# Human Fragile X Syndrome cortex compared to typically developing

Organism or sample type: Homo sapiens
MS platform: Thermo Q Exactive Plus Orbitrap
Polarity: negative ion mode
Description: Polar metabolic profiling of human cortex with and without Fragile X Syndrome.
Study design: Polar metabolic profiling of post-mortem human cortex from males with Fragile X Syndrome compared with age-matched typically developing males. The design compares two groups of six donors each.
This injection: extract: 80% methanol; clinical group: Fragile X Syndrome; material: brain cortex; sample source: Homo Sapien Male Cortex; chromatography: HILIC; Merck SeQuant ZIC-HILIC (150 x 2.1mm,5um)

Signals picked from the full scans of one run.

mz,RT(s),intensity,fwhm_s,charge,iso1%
248.984,549,9.2e4,16,-,-
429.058,549,7.6e4,20,1,23
322.045,549,7.2e4,22,-,-
308.099,549,6.1e4,14,-,-
303.024,549,5.1e4,10,-,-
322.983,549,5.1e4,16,-,-
207.956,549,4.5e4,16,-,-
96.008,549,4.3e4,40,-,-
169.985,549,3.9e4,13,-,-
117.054,549,3.3e4,16,-,-
144.110,549,3.0e4,32,-,-
320.988,549,9.9e4,16,-,-
620.138,549,5.0e4,16,1,26
442.070,549,2.8e4,9,-,-
247.093,550,2.7e5,18,1,14
274.042,550,1.4e5,16,-,-
353.076,550,1.3e5,19,1,15
215.067,550,1.0e5,12,-,-
173.966,550,8.5e4,7,-,-
326.961,550,8.3e4,9,1,33
131.980,550,5.7e4,14,-,-
187.987,550,5.3e4,12,-,-
127.050,550,4.8e4,35,-,-
199.097,550,3.3e4,33,-,-
429.031,550,3.3e4,13,1,17
230.022,550,3.1e4,18,-,-
613.141,551,1.6e5,23,-,-
287.038,551,1.3e5,11,-,-
261.038,552,1.5e5,21,-,-
249.985,552,7.7e4,12,-,-
298.070,552,6.1e4,21,-,-
309.019,552,4.9e4,10,1,29
97.028,552,4.1e4,16,-,-
199.133,552,3.6e4,6,-,-
331.126,552,3.2e4,24,-,-
243.098,552,2.9e5,20,1,12
101.023,553,1.8e5,13,-,-
296.038,553,8.1e4,23,-,-
309.032,553,5.7e4,7,-,-
324.946,553,5.7e4,19,-,-
